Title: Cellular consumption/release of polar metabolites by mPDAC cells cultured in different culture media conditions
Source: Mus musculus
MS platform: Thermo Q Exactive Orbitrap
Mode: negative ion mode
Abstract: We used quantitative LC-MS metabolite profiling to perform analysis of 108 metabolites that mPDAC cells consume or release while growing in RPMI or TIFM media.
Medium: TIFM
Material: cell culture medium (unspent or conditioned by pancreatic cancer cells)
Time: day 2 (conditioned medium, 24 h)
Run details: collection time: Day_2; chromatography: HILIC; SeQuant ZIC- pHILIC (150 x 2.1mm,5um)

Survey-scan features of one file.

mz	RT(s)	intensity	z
104.004	301	2.0e4	-
231.046	302	6.0e4	-
313.934	303	3.6e4	-
122.026	303	3.1e4	-
170.084	303	2.1e4	-
83.037	307	3.5e4	-
159.488	307	3.2e4	-
104.004	307	2.1e4	-
160.009	308	7.5e4	-
148.045	308	2.9e4	-
184.970	309	3.7e4	-
210.933	309	3.3e4	-
637.940	309	2.4e4	-
226.132	309	2.2e4	-
235.955	311	2.5e5	-
392.072	311	1.2e5	1
281.101	311	9.4e4	-
141.925	311	3.6e4	-
437.218	311	3.2e4	-
113.050	311	2.7e4	-
76.971	312	1.3e5	-
149.048	312	6.0e4	-
154.949	312	5.9e4	-
290.131	312	2.7e4	-
250.041	312	2.1e4	-
298.916	313	8.7e4	-
322.080	313	6.5e4	-
208.936	313	6.2e4	-
156.068	313	2.2e4	-
376.894	313	2.1e4	-
400.058	314	8.3e4	1
236.955	314	2.5e4	-
399.061	314	2.5e4	-
73.030	314	2.2e4	-
321.083	314	2.0e4	-
134.037	315	6.8e4	-
401.102	316	2.5e4	-
334.899	318	3.5e4	-
129.020	319	6.6e4	-
243.082	319	3.0e4	-
302.067	319	2.6e4	-
312.175	319	2.0e4	-
256.921	320	1.6e5	-
77.015	320	7.0e4	-
260.062	320	2.6e4	-
637.924	320	2.6e4	-
84.952	321	9.0e4	-
462.177	321	6.2e4	-
258.918	321	4.0e4	-
227.999	321	4.0e4	-
116.026	321	2.7e4	-
416.018	321	2.0e4	-
338.040	322	1.5e5	1
145.025	322	7.2e4	-
159.481	322	3.6e4	-
865.186	322	2.3e4	-
153.088	324	6.9e4	-
96.986	324	4.0e4	-
88.041	324	3.4e4	-
164.065	324	2.8e4	-
598.984	325	3.2e4	-
415.070	325	3.2e4	-
113.025	325	3.1e4	-
362.003	325	2.3e4	-
482.201	325	2.2e4	-
424.021	326	5.7e4	-
349.075	326	3.5e4	-
531.099	326	2.1e4	-
322.991	327	1.9e5	1
135.069	327	1.4e5	-
133.062	327	8.5e4	-
111.025	327	2.8e4	-
423.940	327	2.2e4	-
509.221	327	2.0e4	-
361.001	328	1.3e5	-
305.039	328	7.0e4	-
569.259	328	6.0e4	-
147.046	328	5.8e4	-
200.058	328	4.9e4	-
173.103	328	4.5e4	-
669.089	328	4.3e4	-
591.111	328	3.4e4	-
115.005	328	2.9e4	-
410.150	328	2.4e4	-
179.086	328	2.3e4	-
165.070	328	2.1e4	-
287.072	328	2.1e4	-
348.071	330	2.4e5	-
487.136	330	1.7e5	1
265.046	330	1.7e5	1
425.017	330	1.5e5	1
190.020	330	9.6e4	-
166.019	330	9.1e4	-
304.081	330	8.9e4	-
481.198	330	8.7e4	-
494.125	330	7.8e4	-
555.244	330	7.6e4	1
286.070	330	5.9e4	-
434.091	330	5.1e4	-
410.091	330	4.1e4	-
